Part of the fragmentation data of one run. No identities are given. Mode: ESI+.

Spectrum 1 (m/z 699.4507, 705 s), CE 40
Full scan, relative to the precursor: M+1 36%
# m/z,rel_int
317.179,999
319.195,437
213.867,416
337.204,355
335.189,155
56.966,135
300.952,106
373.205,74
318.183,65
351.221,47

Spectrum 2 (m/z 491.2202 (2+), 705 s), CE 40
# m/z,rel_int
232.928,999
468.217,712
362.886,485
214.918,478
250.939,372
158.928,358
380.897,315
186.923,307
468.720,282
319.194,184

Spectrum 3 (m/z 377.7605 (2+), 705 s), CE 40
# m/z,rel_int
377.761,999
98.976,81
283.195,81
56.966,75
158.997,53
97.029,50
336.222,45
354.232,41
232.928,32
158.928,30

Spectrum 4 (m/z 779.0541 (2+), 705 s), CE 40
# m/z,rel_int
473.198,999
136.933,500
455.187,391
184.074,334
154.942,318
210.968,286
319.195,242
474.202,217
192.958,181
337.205,150

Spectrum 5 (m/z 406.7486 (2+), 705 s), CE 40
# m/z,rel_int
478.329,999
335.165,620
375.257,578
86.097,540
125.000,226
163.016,224
213.826,182
479.332,166
321.228,135
337.180,132

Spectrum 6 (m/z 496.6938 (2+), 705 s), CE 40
# m/z,rel_int
232.928,999
473.691,886
214.918,449
158.928,406
84.960,404
250.939,403
585.144,379
474.190,340
186.923,309
362.237,268

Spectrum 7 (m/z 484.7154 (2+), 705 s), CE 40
# m/z,rel_int
471.190,999
453.183,793
232.928,391
452.357,326
158.928,254
319.195,245
447.721,243
434.159,226
84.960,222
447.164,218

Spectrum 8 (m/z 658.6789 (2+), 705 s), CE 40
# m/z,rel_int
232.928,999
214.918,765
214.254,456
250.939,385
214.281,366
741.851,361
362.885,345
158.928,327
492.844,317
474.834,275

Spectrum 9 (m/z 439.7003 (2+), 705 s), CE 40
# m/z,rel_int
378.209,999
416.698,894
473.197,738
417.201,417
455.187,360
319.194,272
154.942,241
136.931,215
214.636,212
379.211,188

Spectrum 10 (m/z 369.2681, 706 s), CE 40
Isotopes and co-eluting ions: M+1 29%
# m/z,rel_int
355.252,999
337.242,300
56.966,213
337.183,131
356.256,125
84.960,123
355.195,89
232.928,89
369.265,70
158.928,60

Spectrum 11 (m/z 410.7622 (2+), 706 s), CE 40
# m/z,rel_int
109.065,999
97.065,886
319.195,662
337.205,440
387.191,375
502.329,362
86.097,268
232.928,204
69.071,189
387.693,186

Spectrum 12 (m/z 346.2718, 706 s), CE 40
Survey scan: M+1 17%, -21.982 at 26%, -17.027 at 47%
# m/z,rel_int
346.272,999
232.928,514
158.928,505
84.960,419
250.939,245
204.934,186
233.931,162
186.923,155
176.938,145
214.918,116

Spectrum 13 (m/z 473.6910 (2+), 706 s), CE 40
# m/z,rel_int
473.690,999
585.145,581
362.237,533
232.928,215
84.960,179
350.237,173
238.894,159
256.905,128
586.149,125
214.918,119

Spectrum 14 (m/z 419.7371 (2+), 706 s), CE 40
# m/z,rel_int
396.734,999
397.236,425
419.737,255
405.740,163
226.604,146
98.972,100
235.609,91
397.736,91
98.980,90
110.971,81

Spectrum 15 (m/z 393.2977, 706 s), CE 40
# m/z,rel_int
377.760,999
232.928,979
393.297,582
158.928,518
250.939,437
84.960,382
378.262,281
214.918,256
186.923,179
204.933,175

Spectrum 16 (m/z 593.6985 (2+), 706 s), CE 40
# m/z,rel_int
232.928,999
611.894,646
214.918,511
593.698,390
250.939,386
575.504,378
158.928,367
86.097,301
186.923,251
84.960,237

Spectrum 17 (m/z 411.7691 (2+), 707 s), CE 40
# m/z,rel_int
109.065,999
97.065,913
319.194,319
69.071,194
86.097,194
337.205,193
95.086,173
81.070,164
502.329,155
339.221,142

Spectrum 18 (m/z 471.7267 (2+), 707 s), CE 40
# m/z,rel_int
449.210,999
502.329,536
86.097,474
385.961,460
326.888,410
575.503,372
441.125,332
270.897,304
81.070,252
319.194,246

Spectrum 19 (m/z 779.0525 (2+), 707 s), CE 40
# m/z,rel_int
473.198,999
136.931,541
154.942,377
455.187,375
210.968,353
319.195,241
474.201,225
184.074,213
192.958,181
337.205,170

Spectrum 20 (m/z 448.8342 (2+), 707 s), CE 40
# m/z,rel_int
206.929,999
188.919,821
336.887,732
354.898,487
160.923,459
224.940,392
232.928,248
318.876,169
448.834,130
178.934,124

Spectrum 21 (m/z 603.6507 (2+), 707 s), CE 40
# m/z,rel_int
492.195,999
232.928,745
585.145,698
214.884,697
715.102,517
319.193,472
158.928,396
478.329,324
337.205,314
186.923,311

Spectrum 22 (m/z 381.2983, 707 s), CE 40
# m/z,rel_int
236.921,999
381.299,829
232.928,746
162.921,634
84.960,582
158.928,495
254.931,489
250.938,405
366.879,240
218.911,231

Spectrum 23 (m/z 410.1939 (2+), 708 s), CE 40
# m/z,rel_int
319.195,999
387.191,860
337.205,662
232.928,644
502.328,566
86.097,382
387.693,357
158.928,314
317.179,303
250.939,270

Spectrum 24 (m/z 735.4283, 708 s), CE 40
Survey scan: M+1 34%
# m/z,rel_int
473.197,999
232.928,870
455.188,576
136.931,556
154.942,530
214.917,466
216.145,454
250.940,352
210.968,352
186.923,326

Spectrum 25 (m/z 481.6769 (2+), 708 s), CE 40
# m/z,rel_int
585.145,999
378.209,911
379.212,193
238.894,188
586.150,188
256.905,177
465.249,153
214.598,138
449.153,137
310.916,130

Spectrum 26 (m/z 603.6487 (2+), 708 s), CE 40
# m/z,rel_int
492.194,999
585.145,845
232.929,667
715.103,460
319.195,426
337.205,397
478.329,352
250.939,317
186.923,293
214.917,281

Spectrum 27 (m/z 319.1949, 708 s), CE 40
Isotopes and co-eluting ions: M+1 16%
# m/z,rel_int
319.194,999
56.965,192
206.929,181
160.923,123
224.939,122
84.960,94
188.918,75
110.976,71
132.928,70
178.934,54

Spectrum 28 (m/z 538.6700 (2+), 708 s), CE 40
# m/z,rel_int
492.194,999
585.145,961
232.928,632
158.928,298
214.917,288
186.923,257
250.939,240
238.894,191
586.147,189
204.933,176

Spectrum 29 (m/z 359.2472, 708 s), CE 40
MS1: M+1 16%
# m/z,rel_int
313.205,999
331.215,357
295.195,209
56.966,177
214.015,132
84.960,112
232.928,88
327.221,83
314.209,69
158.928,64

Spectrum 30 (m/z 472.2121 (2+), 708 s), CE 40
# m/z,rel_int
449.210,999
86.097,551
326.888,526
385.961,498
441.125,484
449.713,442
502.329,408
270.897,371
577.519,331
504.344,316

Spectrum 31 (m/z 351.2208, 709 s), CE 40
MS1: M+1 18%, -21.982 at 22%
# m/z,rel_int
319.194,999
337.205,727
206.929,259
160.923,187
188.919,156
336.887,155
56.965,147
224.940,141
320.197,104
132.929,92

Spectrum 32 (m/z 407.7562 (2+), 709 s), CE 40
# m/z,rel_int
478.329,999
317.179,790
86.097,740
500.314,428
479.333,366
337.180,354
232.928,329
163.015,270
355.192,269
335.161,261

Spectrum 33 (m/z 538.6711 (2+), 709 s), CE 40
# m/z,rel_int
492.195,999
585.145,937
232.928,682
158.928,319
214.918,297
186.923,261
250.939,238
474.833,214
204.934,198
238.894,182

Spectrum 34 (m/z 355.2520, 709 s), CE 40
# m/z,rel_int
341.236,999
323.225,272
56.966,208
84.960,114
342.240,70
232.929,58
215.214,53
323.186,52
340.929,52
91.058,49

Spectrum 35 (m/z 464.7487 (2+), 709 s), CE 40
# m/z,rel_int
464.748,999
443.163,776
433.344,747
86.097,729
425.152,669
310.915,664
504.344,632
369.989,341
577.519,300
441.745,268

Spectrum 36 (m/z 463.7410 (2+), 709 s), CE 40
# m/z,rel_int
463.741,999
443.163,819
425.152,749
502.329,707
86.097,694
310.915,553
440.738,344
369.989,319
575.503,283
309.623,259

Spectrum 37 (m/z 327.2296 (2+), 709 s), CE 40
# m/z,rel_int
313.205,999
317.179,426
327.225,318
331.215,303
319.195,233
295.194,216
337.205,166
196.112,162
197.119,146
149.012,128

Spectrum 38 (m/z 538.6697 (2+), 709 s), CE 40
# m/z,rel_int
585.145,999
492.195,942
232.928,656
214.918,317
250.939,289
158.928,279
186.923,267
474.833,231
214.406,187
492.842,170

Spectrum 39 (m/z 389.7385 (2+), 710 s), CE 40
# m/z,rel_int
136.931,999
154.942,860
55.055,848
69.071,774
473.193,730
210.968,686
232.929,640
214.768,520
84.960,518
214.761,513

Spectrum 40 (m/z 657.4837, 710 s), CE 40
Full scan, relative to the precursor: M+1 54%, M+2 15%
# m/z,rel_int
214.869,999
300.954,358
232.929,326
214.894,220
319.194,216
337.204,167
158.928,161
300.992,160
84.960,141
339.221,137

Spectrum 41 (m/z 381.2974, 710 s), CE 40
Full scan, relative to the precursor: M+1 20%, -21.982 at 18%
# m/z,rel_int
381.298,999
236.921,764
232.928,596
84.960,526
158.928,448
162.921,445
254.932,400
250.938,350
204.934,180
218.910,170

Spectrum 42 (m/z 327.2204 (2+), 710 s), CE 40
# m/z,rel_int
313.205,999
317.179,341
327.225,300
331.215,297
295.195,235
56.966,227
319.195,208
196.112,152
337.204,139
84.960,124

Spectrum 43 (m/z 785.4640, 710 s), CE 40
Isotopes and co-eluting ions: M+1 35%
# m/z,rel_int
473.197,999
154.942,858
136.931,847
172.952,498
785.462,495
455.187,489
210.968,403
319.194,365
228.979,329
184.073,318

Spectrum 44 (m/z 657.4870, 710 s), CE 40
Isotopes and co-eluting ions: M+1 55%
# m/z,rel_int
158.928,999
232.928,978
337.205,768
300.981,751
84.960,618
319.194,597
339.224,586
522.721,579
544.403,558
401.005,534

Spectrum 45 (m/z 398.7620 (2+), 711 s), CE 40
# m/z,rel_int
478.329,999
319.194,992
337.205,659
86.097,557
339.220,345
321.210,239
163.016,218
125.000,200
320.198,175
56.966,174

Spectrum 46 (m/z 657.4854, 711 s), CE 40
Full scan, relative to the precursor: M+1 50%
# m/z,rel_int
216.070,999
300.956,279
232.929,246
319.194,179
339.220,145
337.205,141
158.928,140
375.223,129
250.939,117
470.467,101

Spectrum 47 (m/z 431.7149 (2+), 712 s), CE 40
# m/z,rel_int
408.712,999
409.213,422
431.715,401
319.194,192
362.237,139
422.709,135
424.192,121
136.931,120
473.199,115
337.205,108

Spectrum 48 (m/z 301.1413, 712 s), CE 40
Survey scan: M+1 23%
# m/z,rel_int
301.141,999
272.855,290
84.960,250
254.844,185
198.854,170
240.910,146
244.860,144
222.900,109
273.028,86
254.891,64

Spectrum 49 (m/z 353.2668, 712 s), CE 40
# m/z,rel_int
339.220,999
321.210,597
56.966,186
340.224,123
84.960,104
322.213,81
232.928,48
71.952,40
158.928,38
110.976,35

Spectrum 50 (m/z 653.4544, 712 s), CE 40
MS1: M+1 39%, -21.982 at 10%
# m/z,rel_int
317.178,999
300.959,863
232.928,745
319.194,634
337.203,468
158.928,417
283.119,397
273.701,382
63.954,375
214.918,369

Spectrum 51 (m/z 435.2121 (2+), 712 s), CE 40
# m/z,rel_int
412.209,999
412.710,354
396.734,316
419.739,184
411.703,130
214.230,125
375.190,120
426.207,115
232.928,113
136.931,96

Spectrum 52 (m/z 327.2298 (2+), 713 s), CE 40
# m/z,rel_int
313.205,999
317.179,283
331.216,278
327.225,254
295.195,222
56.966,217
319.194,171
196.112,159
84.960,123
337.205,119

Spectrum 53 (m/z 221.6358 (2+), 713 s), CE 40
# m/z,rel_int
58.066,999
206.929,405
160.923,321
224.939,273
84.960,249
132.928,244
90.977,217
178.934,172
188.918,155
138.091,97

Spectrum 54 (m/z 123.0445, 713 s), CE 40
# m/z,rel_int
90.904,999
106.944,801
58.961,444
108.959,368
90.957,178
93.936,171
60.939,167
113.019,160
58.954,132

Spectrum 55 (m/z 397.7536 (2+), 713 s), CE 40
# m/z,rel_int
319.195,999
478.329,779
337.205,689
86.097,388
163.016,157
125.000,132
56.966,108
313.205,97
366.232,79
351.221,74

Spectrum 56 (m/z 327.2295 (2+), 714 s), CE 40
# m/z,rel_int
313.205,999
331.216,310
317.179,237
295.195,206
327.225,204
56.966,204
319.195,177
213.686,173
84.960,134
337.205,110

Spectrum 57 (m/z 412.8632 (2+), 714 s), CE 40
# m/z,rel_int
213.520,999
232.929,877
109.065,835
97.065,727
282.905,718
236.922,425
250.939,390
84.960,353
366.880,349
214.917,338

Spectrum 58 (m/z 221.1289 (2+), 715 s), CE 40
# m/z,rel_int
221.128,999
58.066,202
206.929,92
160.923,64
90.977,49
224.940,49
132.929,48
188.918,45
84.960,44
178.934,36

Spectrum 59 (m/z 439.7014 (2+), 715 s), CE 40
# m/z,rel_int
378.209,999
416.697,869
473.198,640
214.264,369
319.194,339
337.205,308
455.186,295
417.200,280
84.960,276
232.929,267

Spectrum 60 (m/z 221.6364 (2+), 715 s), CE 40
# m/z,rel_int
58.066,999
206.929,265
160.923,213
132.929,182
84.960,174
90.977,168
224.939,149
188.919,133
214.191,110
178.934,110

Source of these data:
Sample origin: Triticum aestivum
MS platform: Thermo Q Exactive HF-X Orbitrap
Extract: 80% methanol
Material: grain
Strain: Zhengmai 7698
Method: positive polarity, C18
Sample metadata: chromatography: Reversed phase; Thermo Hypersil GOLD C18 (100 x 2.1mm, 1.9um); cultivar: ZM7698
Dataset: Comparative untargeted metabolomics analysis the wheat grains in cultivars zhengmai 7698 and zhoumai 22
